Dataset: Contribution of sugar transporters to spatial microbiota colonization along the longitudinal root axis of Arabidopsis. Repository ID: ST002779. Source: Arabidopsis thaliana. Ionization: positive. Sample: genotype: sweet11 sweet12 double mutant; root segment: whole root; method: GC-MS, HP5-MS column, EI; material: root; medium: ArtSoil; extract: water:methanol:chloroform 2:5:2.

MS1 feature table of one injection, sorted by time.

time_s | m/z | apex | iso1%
315 | 178.0 | 2.4e3 | -
318 | 204.1 | 5.8e3 | -
318 | 189.0 | 3.1e3 | -
318 | 159.1 | 1.2e4 | 16
319 | 120.0 | 1.9e4 | 13
319 | 118.0 | 1.3e4 | -
319 | 90.0 | 8.8e3 | -
319 | 100.0 | 7.0e3 | -
319 | 116.0 | 3.5e3 | -
319 | 112.0 | 3.4e3 | -
319 | 92.0 | 2.8e3 | -
319 | 220.1 | 2.3e3 | -
319 | 91.0 | 1.0e4 | -
319 | 97.0 | 3.8e3 | -
319 | 198.0 | 2.6e3 | -
321 | 81.0 | 1.9e4 | -
321 | 119.0 | 1.4e4 | -
321 | 104.0 | 1.3e4 | -
321 | 123.0 | 1.2e4 | -
321 | 125.0 | 9.5e3 | -
321 | 156.0 | 8.8e3 | -
321 | 137.0 | 7.9e3 | 12
321 | 96.0 | 7.4e3 | -
321 | 61.0 | 7.2e3 | -
321 | 105.0 | 6.2e3 | -
321 | 124.0 | 4.4e3 | -
321 | 102.0 | 3.1e3 | -
321 | 181.0 | 3.0e3 | 21
321 | 111.0 | 2.9e3 | -
321 | 157.0 | 1.6e4 | 11
321 | 177.1 | 1.4e4 | 14
321 | 216.1 | 1.1e4 | 20
321 | 117.0 | 6.5e3 | -
321 | 87.0 | 6.1e3 | -
321 | 231.0 | 4.8e3 | 16
321 | 62.0 | 2.4e3 | -
321 | 114.0 | 2.3e3 | -
322 | 115.0 | 4.0e3 | -
322 | 150.0 | 3.3e3 | -
322 | 133.0 | 1.3e4 | -
323 | 207.0 | 1.5e4 | 23
323 | 265.0 | 1.2e4 | 30
323 | 205.0 | 1.0e4 | 23
323 | 248.9 | 7.4e3 | 25
323 | 189.0 | 5.0e3 | -
323 | 251.0 | 3.4e3 | 26
323 | 176.9 | 3.0e3 | -
323 | 175.0 | 7.0e3 | -
323 | 159.1 | 6.4e3 | -
323 | 262.1 | 5.7e3 | -
323 | 174.0 | 2.2e3 | -
324 | 146.1 | 5.0e3 | -
324 | 140.0 | 3.1e3 | -
324 | 160.0 | 1.2e4 | 15
326 | 216.0 | 2.4e3 | -
326 | 99.0 | 3.2e3 | -
327 | 89.0 | 8.5e3 | -
327 | 101.0 | 5.4e3 | -
327 | 119.0 | 3.9e3 | -
327 | 144.0 | 4.7e3 | -
330 | 155.0 | 9.6e3 | 16
330 | 81.0 | 7.3e3 | -
330 | 235.0 | 4.1e3 | -
330 | 170.0 | 2.2e3 | -
331 | 89.0 | 5.2e3 | -
331 | 161.0 | 2.9e3 | 17
331 | 117.0 | 7.6e3 | -
333 | 83.0 | 2.7e3 | -
333 | 128.0 | 8.2e3 | -
334 | 251.1 | 2.9e3 | 29
336 | 84.1 | 3.7e3 | -
336 | 144.0 | 3.7e3 | -
336 | 116.0 | 2.8e3 | -
337 | 265.0 | 4.2e3 | 24
337 | 249.0 | 2.4e3 | -
339 | 84.1 | 2.5e3 | -
339 | 104.0 | 1.6e4 | -
339 | 89.0 | 1.4e4 | -
340 | 119.0 | 1.0e4 | -
340 | 204.1 | 2.3e3 | -
340 | 146.1 | 3.9e3 | -
344 | 167.0 | 4.9e3 | 19
344 | 155.0 | 3.7e3 | 19
344 | 163.0 | 3.6e3 | 15
344 | 220.0 | 2.4e3 | -
344 | 137.0 | 2.5e3 | -
345 | 129.0 | 3.8e3 | -
345 | 113.0 | 2.6e3 | -
347 | 87.0 | 4.6e3 | -
347 | 98.0 | 4.0e3 | -
347 | 99.1 | 6.5e3 | -
347 | 98.1 | 4.3e3 | -
347 | 71.1 | 4.2e3 | -
347 | 146.0 | 3.3e3 | -
347 | 83.0 | 2.1e3 | -
347 | 214.0 | 2.5e3 | -
348 | 190.0 | 2.4e3 | -
349 | 250.9 | 3.7e3 | -
350 | 98.0 | 2.6e3 | -
350 | 136.0 | 5.9e3 | 15
